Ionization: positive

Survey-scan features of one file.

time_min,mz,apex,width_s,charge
0.16,301.117,1.0e5,5,-
0.18,313.330,1.5e5,7,-
0.21,359.371,5.2e6,10,-
0.21,383.217,1.2e6,10,-
0.21,381.199,6.3e5,10,-
0.21,358.246,3.6e5,10,-
0.21,386.399,2.7e5,10,-
0.21,375.366,2.6e5,10,-
0.21,357.277,2.0e5,10,-
0.21,363.158,1.7e5,10,-
0.22,392.313,3.1e6,10,-
0.22,367.335,8.8e5,10,-
0.22,387.311,7.9e5,10,-
0.22,377.196,5.0e5,10,-
0.22,375.199,3.6e5,10,-
0.22,371.101,3.1e5,10,-
0.22,358.330,2.8e5,10,-
0.24,399.177,6.4e5,10,-
0.24,393.259,5.3e5,10,-
0.24,398.206,4.3e5,10,-
0.24,383.331,3.9e5,10,-
0.24,351.287,2.0e5,10,-
0.24,362.243,1.8e5,9,-
0.24,357.262,1.7e5,10,-
0.24,390.969,1.7e5,9,-
0.25,381.297,6.1e8,10,1
0.25,353.265,4.6e8,10,1
0.25,376.259,1.5e8,10,1
0.25,360.324,4.2e7,10,1
0.25,369.351,1.9e7,10,1
0.25,369.240,1.9e7,10,-
0.25,365.105,7.0e6,10,1
0.25,394.289,5.2e6,10,1
0.25,390.297,3.0e6,10,-
0.25,367.282,2.0e6,10,1
0.25,365.324,1.9e6,10,-
0.25,374.303,1.8e6,10,-
0.25,389.291,1.5e6,10,-
0.25,367.246,1.4e6,10,1
0.25,368.425,9.3e5,10,-
0.25,399.271,8.3e5,10,-
0.25,377.322,7.3e5,10,-
0.25,383.143,5.8e5,10,-
0.25,388.255,3.7e5,10,-
0.25,375.235,3.2e5,10,-
0.25,367.300,2.9e5,10,-
0.25,364.259,2.7e5,10,-
0.25,384.219,2.6e5,10,-
0.25,361.235,2.6e5,10,-
0.25,380.314,2.5e5,10,-
0.25,395.351,2.0e5,10,-
0.25,383.242,1.7e5,10,-
0.25,357.202,1.2e5,9,-
0.25,399.357,1.2e5,5,-
0.26,359.316,4.6e7,10,-
0.26,358.368,2.1e7,10,-
0.26,379.282,7.5e6,10,1
0.26,375.248,2.4e6,10,-
0.26,365.278,2.2e6,10,1
0.26,374.363,8.8e5,10,-
0.26,366.372,8.6e5,10,-
0.26,372.347,5.9e5,10,-
0.26,381.080,5.8e5,10,-
0.26,371.125,4.9e5,10,-
0.26,356.351,4.5e5,10,-
0.26,383.182,4.3e5,10,-
0.26,355.183,3.6e5,10,-
0.26,368.389,3.0e5,10,-
0.26,395.241,2.8e5,10,-
0.26,362.222,2.7e5,10,-
0.26,360.958,2.4e5,10,-
0.26,386.275,2.3e5,10,-
0.26,391.245,2.1e5,10,-
0.26,385.234,2.1e5,10,-
0.26,373.219,1.9e5,9,-
0.26,396.421,1.5e5,8,-
0.26,350.317,1.5e5,8,-
0.27,397.292,4.3e6,10,-
0.27,377.346,2.3e6,10,1
0.27,365.157,9.4e5,10,1
0.27,388.356,9.1e5,10,1
0.27,351.001,6.5e5,10,-
0.27,361.195,4.9e5,10,-
0.27,355.248,1.8e5,6,-
0.28,353.254,6.0e6,8,-
0.28,378.266,4.9e6,10,-
0.28,386.296,9.2e5,10,-
0.28,350.987,3.0e5,10,-
0.28,369.429,2.8e5,10,-
0.28,360.362,2.8e5,10,-
0.28,385.258,2.6e5,10,-
0.28,351.214,2.6e5,10,-
0.28,350.186,2.3e5,10,-
0.28,352.233,2.1e5,9,-
0.28,363.288,1.8e5,10,-
0.28,352.307,1.6e5,4,-
0.30,372.243,1.8e6,10,-
0.30,383.203,6.9e5,10,1
0.30,391.301,6.9e5,10,-
0.30,366.327,5.2e5,10,-
0.30,366.976,3.6e5,10,-
0.30,393.313,3.5e5,10,-
0.30,380.336,3.2e5,10,-
0.30,364.201,2.1e5,9,-
0.30,389.048,2.1e5,9,-
0.30,351.178,2.1e5,10,-
0.30,388.313,2.0e5,10,-
0.30,359.030,1.9e5,10,-
0.30,395.258,1.8e5,6,-
0.30,359.285,1.7e5,9,-
0.30,356.069,1.4e5,4,-
0.30,379.150,1.4e5,6,-
0.31,376.297,2.1e6,10,1
0.31,358.228,1.3e6,10,-
0.31,381.356,6.0e5,10,-
0.31,374.994,4.6e5,10,-
0.31,356.156,2.9e5,10,-
0.31,385.178,2.8e5,10,-
0.31,391.316,2.6e5,10,-
0.31,381.011,2.5e5,10,-
0.31,389.214,2.4e5,10,-
0.31,382.211,1.7e5,9,-
0.31,359.169,1.6e5,9,-
0.31,362.304,1.5e5,9,-
0.32,381.272,4.5e6,9,-
0.32,353.303,1.5e6,10,-
0.32,380.350,8.0e5,10,-
0.32,352.320,7.5e5,10,-
0.32,363.176,4.7e5,10,-
0.32,387.347,4.1e5,10,-
0.32,357.147,3.4e5,10,-
0.32,355.069,3.2e5,10,-
0.32,358.247,2.7e5,4,-
0.32,385.346,2.6e5,10,-
0.32,367.376,2.1e5,10,-
0.32,363.250,2.1e5,10,-
0.32,353.013,1.9e5,9,-
0.32,351.189,1.4e5,8,-
0.33,355.285,1.2e6,10,-
0.33,363.199,1.1e6,10,-
0.33,371.357,8.7e5,10,-
0.33,370.332,7.3e5,10,-
0.33,393.190,7.0e5,10,-
0.33,356.291,6.5e5,10,-
0.33,367.209,4.9e5,10,-
0.33,353.326,4.2e5,10,-
0.33,353.195,4.0e5,10,-
0.33,371.314,3.6e5,10,-
0.33,369.200,3.5e5,10,-
0.33,368.340,2.8e5,10,-
0.33,359.345,2.4e5,10,-
0.33,387.249,2.0e5,10,-
0.33,391.342,1.9e5,9,-
0.33,374.327,1.7e5,9,-
0.33,390.257,1.6e5,10,-
0.34,395.277,1.2e7,10,1
0.34,385.309,4.0e5,10,-
0.34,393.319,3.2e5,10,-
0.34,375.273,2.1e5,9,-
0.34,370.266,1.7e5,9,-
0.34,365.206,1.2e5,5,-
0.35,376.342,9.7e6,10,-
0.35,397.328,3.5e5,10,-
0.35,367.110,2.3e5,10,-
0.62,466.395,7.8e4,9,-
0.64,464.368,9.7e4,9,-
0.64,451.200,9.1e4,9,-
0.65,481.262,1.8e5,9,-
0.66,493.313,1.1e5,9,1
0.66,467.225,7.7e4,9,-
0.66,490.322,7.7e4,9,-
0.68,497.361,1.2e5,9,-
0.68,497.237,1.2e5,9,-
0.68,482.368,1.2e5,9,-
0.68,454.213,1.1e5,9,-
0.68,465.281,1.1e5,9,-
0.68,469.206,9.2e4,9,-
0.69,477.379,3.0e6,9,-
0.69,456.338,1.8e6,9,-
0.69,495.300,1.0e6,9,-
0.69,465.370,6.7e5,9,-
0.69,457.271,6.3e5,9,-
0.69,466.534,5.2e5,9,-
0.69,475.365,4.5e5,9,-
0.69,464.305,3.8e5,9,1
0.69,460.359,1.8e5,9,-
0.69,470.259,1.8e5,9,-
0.69,450.379,1.7e5,9,-
0.69,465.354,1.7e5,9,-
0.69,479.268,1.4e5,9,-
0.69,455.165,1.4e5,9,-
0.69,487.333,1.4e5,9,-
0.69,475.324,1.4e5,9,-
0.69,452.344,9.4e4,9,-
0.69,463.015,8.9e4,9,-
0.69,480.514,8.8e4,9,1
0.69,471.405,8.7e4,9,1
0.69,466.221,8.6e4,9,-
0.69,481.242,8.5e4,9,1
0.72,521.529,3.8e5,9,-
